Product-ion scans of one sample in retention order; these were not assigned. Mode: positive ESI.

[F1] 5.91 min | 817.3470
VERY STRONG (over 70%) | 817.345
WEAK (up to 10%) | 433.209 / 601.252

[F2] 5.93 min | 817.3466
VERY STRONG (over 70%) | 817.344
WEAK (up to 10%) | 815.324

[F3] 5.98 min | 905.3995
VERY STRONG (over 70%) | 905.398
WEAK (up to 10%) | 155.069

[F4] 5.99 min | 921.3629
VERY STRONG (over 70%) | 921.364
MEDIUM (10 to 30%) | 361.114

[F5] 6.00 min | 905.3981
VERY STRONG (over 70%) | 905.399
WEAK (up to 10%) | 903.372

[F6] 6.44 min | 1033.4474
VERY STRONG (over 70%) | 1033.444

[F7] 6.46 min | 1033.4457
VERY STRONG (over 70%) | 1033.443
WEAK (up to 10%) | 173.079 / 217.108 / 433.205 / 650.302

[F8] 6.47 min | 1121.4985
VERY STRONG (over 70%) | 1121.496
WEAK (up to 10%) | 433.208 / 434.211

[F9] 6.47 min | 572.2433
VERY STRONG (over 70%) | 572.242
MEDIUM (10 to 30%) | 111.045 / 155.071 / 173.080 / 217.109 / 251.082 / 273.065 / 361.116
WEAK (up to 10%) | 362.117 / 430.664

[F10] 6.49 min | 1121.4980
VERY STRONG (over 70%) | 1121.496
WEAK (up to 10%) | 155.072 / 173.077 / 217.107 / 433.206 / 434.206 / 649.315 / 650.312

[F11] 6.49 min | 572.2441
VERY STRONG (over 70%) | 572.243
MEDIUM (10 to 30%) | 155.071 / 173.081 / 217.109 / 251.081 / 361.118
WEAK (up to 10%) | 111.044 / 273.063 / 291.076 / 430.680

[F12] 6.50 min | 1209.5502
VERY STRONG (over 70%) | 1209.549

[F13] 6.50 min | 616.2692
VERY STRONG (over 70%) | 616.268
WEAK (up to 10%) | 155.071 / 173.081 / 217.106 / 251.084 / 273.061 / 361.112 / 466.211 / 613.265 / 614.262

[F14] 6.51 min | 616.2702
VERY STRONG (over 70%) | 616.270
MEDIUM (10 to 30%) | 155.070 / 217.109
WEAK (up to 10%) | 111.043 / 156.079 / 173.082 / 361.117 / 433.207 / 489.173 / 613.775

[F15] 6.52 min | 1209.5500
VERY STRONG (over 70%) | 1209.549
WEAK (up to 10%) | 217.106 / 433.198 / 650.316

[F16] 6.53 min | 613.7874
VERY STRONG (over 70%) | 155.069
STRONG (30 to 70%) | 173.081 / 217.109 / 361.114
MEDIUM (10 to 30%) | 111.044 / 174.086 / 261.132 / 273.062 / 358.161 / 466.205

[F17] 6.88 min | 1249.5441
VERY STRONG (over 70%) | 1249.545
WEAK (up to 10%) | 217.107 / 433.204

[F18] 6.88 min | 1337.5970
VERY STRONG (over 70%) | 1337.597

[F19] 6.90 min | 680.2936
VERY STRONG (over 70%) | 680.293
MEDIUM (10 to 30%) | 155.070
WEAK (up to 10%) | 111.044 / 173.080 / 217.107 / 251.082 / 273.064 / 358.160 / 361.117 / 433.209

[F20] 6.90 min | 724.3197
VERY STRONG (over 70%) | 724.320
WEAK (up to 10%) | 155.069 / 173.082 / 217.110 / 358.163 / 466.209 / 552.755 / 721.309 / 721.808 / 722.320

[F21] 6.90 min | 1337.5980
VERY STRONG (over 70%) | 1337.599
WEAK (up to 10%) | 217.106

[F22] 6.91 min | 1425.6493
VERY STRONG (over 70%) | 1425.650

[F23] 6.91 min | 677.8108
VERY STRONG (over 70%) | 155.071
STRONG (30 to 70%) | 173.080 / 217.107
MEDIUM (10 to 30%) | 111.045 / 273.066 / 361.116 / 430.169 / 433.208 / 444.197 / 552.247

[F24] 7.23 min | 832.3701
VERY STRONG (over 70%) | 832.369
WEAK (up to 10%) | 155.070 / 173.082 / 217.108 / 261.135 / 358.166 / 433.205 / 552.248 / 799.343 / 829.361

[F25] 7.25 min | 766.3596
VERY STRONG (over 70%) | 155.071
STRONG (30 to 70%) | 173.082 / 217.108 / 389.183 / 433.204
MEDIUM (10 to 30%) | 111.046 / 208.102 / 261.132 / 390.184 / 477.234

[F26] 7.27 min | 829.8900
VERY STRONG (over 70%) | 155.070 / 433.209
STRONG (30 to 70%) | 173.080 / 217.107 / 829.881
MEDIUM (10 to 30%) | 434.202 / 660.293

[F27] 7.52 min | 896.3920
VERY STRONG (over 70%) | 896.393
MEDIUM (10 to 30%) | 155.070 / 217.108 / 433.207
WEAK (up to 10%) | 111.046 / 173.081 / 261.136 / 389.185 / 552.745 / 682.807

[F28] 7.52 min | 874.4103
VERY STRONG (over 70%) | 155.071 / 433.206
STRONG (30 to 70%) | 173.082 / 217.108 / 261.133 / 389.182 / 649.302
MEDIUM (10 to 30%) | 390.183 / 434.208 / 477.235

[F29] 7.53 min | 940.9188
VERY STRONG (over 70%) | 940.922
MEDIUM (10 to 30%) | 155.070 / 173.082 / 433.205
WEAK (up to 10%) | 217.106 / 357.148 / 768.355

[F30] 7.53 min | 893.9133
VERY STRONG (over 70%) | 155.071 / 433.206
STRONG (30 to 70%) | 173.081 / 217.107 / 434.205
MEDIUM (10 to 30%) | 111.042 / 156.071 / 261.129 / 361.123

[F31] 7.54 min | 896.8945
VERY STRONG (over 70%) | 896.892
MEDIUM (10 to 30%) | 155.070 / 173.082 / 217.109
WEAK (up to 10%) | 389.179 / 433.202 / 434.204 / 682.321

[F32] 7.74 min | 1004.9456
VERY STRONG (over 70%) | 1004.943
MEDIUM (10 to 30%) | 155.071 / 433.203
WEAK (up to 10%) | 111.043 / 173.082 / 217.105 / 218.109 / 345.149 / 371.173 / 389.180

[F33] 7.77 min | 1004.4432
VERY STRONG (over 70%) | 1004.442
MEDIUM (10 to 30%) | 155.070 / 173.081 / 217.107 / 433.208
WEAK (up to 10%) | 357.146 / 389.181 / 390.181 / 434.214 / 649.310

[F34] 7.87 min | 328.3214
VERY STRONG (over 70%) | 328.322
MEDIUM (10 to 30%) | 104.071

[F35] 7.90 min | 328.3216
VERY STRONG (over 70%) | 328.322
MEDIUM (10 to 30%) | 104.071

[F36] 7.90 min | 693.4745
VERY STRONG (over 70%) | 693.474
WEAK (up to 10%) | 393.162 / 399.178

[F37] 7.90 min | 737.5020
VERY STRONG (over 70%) | 737.501
WEAK (up to 10%) | 217.106

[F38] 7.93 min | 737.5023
VERY STRONG (over 70%) | 737.502
WEAK (up to 10%) | 443.201

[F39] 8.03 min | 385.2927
VERY STRONG (over 70%) | 297.280
STRONG (30 to 70%) | 385.292
MEDIUM (10 to 30%) | 298.281 / 324.325
WEAK (up to 10%) | 325.329

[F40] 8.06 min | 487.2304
VERY STRONG (over 70%) | 487.232
MEDIUM (10 to 30%) | 419.178
WEAK (up to 10%) | 142.938 / 365.146 / 367.279 / 407.274 / 485.288 / 485.345

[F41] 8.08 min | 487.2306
VERY STRONG (over 70%) | 487.230
MEDIUM (10 to 30%) | 133.087 / 142.939 / 485.293
WEAK (up to 10%) | 239.149 / 310.310 / 383.149 / 407.333 / 419.174 / 485.339

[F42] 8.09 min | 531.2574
VERY STRONG (over 70%) | 531.257
WEAK (up to 10%) | 142.939 / 195.059 / 411.308 / 412.312 / 451.301 / 452.301 / 529.366

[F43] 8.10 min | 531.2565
VERY STRONG (over 70%) | 531.256
WEAK (up to 10%) | 142.938 / 363.249 / 411.307 / 412.307 / 451.299 / 452.303 / 529.369

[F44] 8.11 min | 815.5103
VERY STRONG (over 70%) | 815.512

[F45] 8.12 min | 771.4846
VERY STRONG (over 70%) | 771.485

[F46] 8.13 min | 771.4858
VERY STRONG (over 70%) | 771.486

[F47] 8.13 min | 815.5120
VERY STRONG (over 70%) | 815.511

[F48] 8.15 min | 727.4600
VERY STRONG (over 70%) | 727.459

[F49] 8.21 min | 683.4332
VERY STRONG (over 70%) | 683.432
WEAK (up to 10%) | 371.158

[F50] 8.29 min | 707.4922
VERY STRONG (over 70%) | 707.492
WEAK (up to 10%) | 587.414 / 606.418 / 607.434

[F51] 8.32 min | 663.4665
VERY STRONG (over 70%) | 663.465
WEAK (up to 10%) | 133.087 / 177.114 / 543.385

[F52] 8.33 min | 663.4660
VERY STRONG (over 70%) | 663.466
WEAK (up to 10%) | 133.086 / 155.070 / 177.110 / 543.389 / 544.381 / 660.512 / 661.445

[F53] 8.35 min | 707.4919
VERY STRONG (over 70%) | 707.491
WEAK (up to 10%) | 133.085 / 177.111 / 587.412 / 606.424 / 607.427

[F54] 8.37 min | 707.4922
VERY STRONG (over 70%) | 707.491
WEAK (up to 10%) | 177.114

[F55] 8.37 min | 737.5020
VERY STRONG (over 70%) | 737.502

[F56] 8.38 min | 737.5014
VERY STRONG (over 70%) | 737.501

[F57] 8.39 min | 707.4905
VERY STRONG (over 70%) | 707.492
WEAK (up to 10%) | 133.088

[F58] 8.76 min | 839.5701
VERY STRONG (over 70%) | 839.569
WEAK (up to 10%) | 835.537

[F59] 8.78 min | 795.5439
VERY STRONG (over 70%) | 795.543
WEAK (up to 10%) | 792.522 / 793.515

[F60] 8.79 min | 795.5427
VERY STRONG (over 70%) | 795.540
WEAK (up to 10%) | 792.515

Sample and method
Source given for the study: Homo sapiens
MS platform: maXis
Health: no asthma
Material: child mattress dust
Project: Mattress Dust
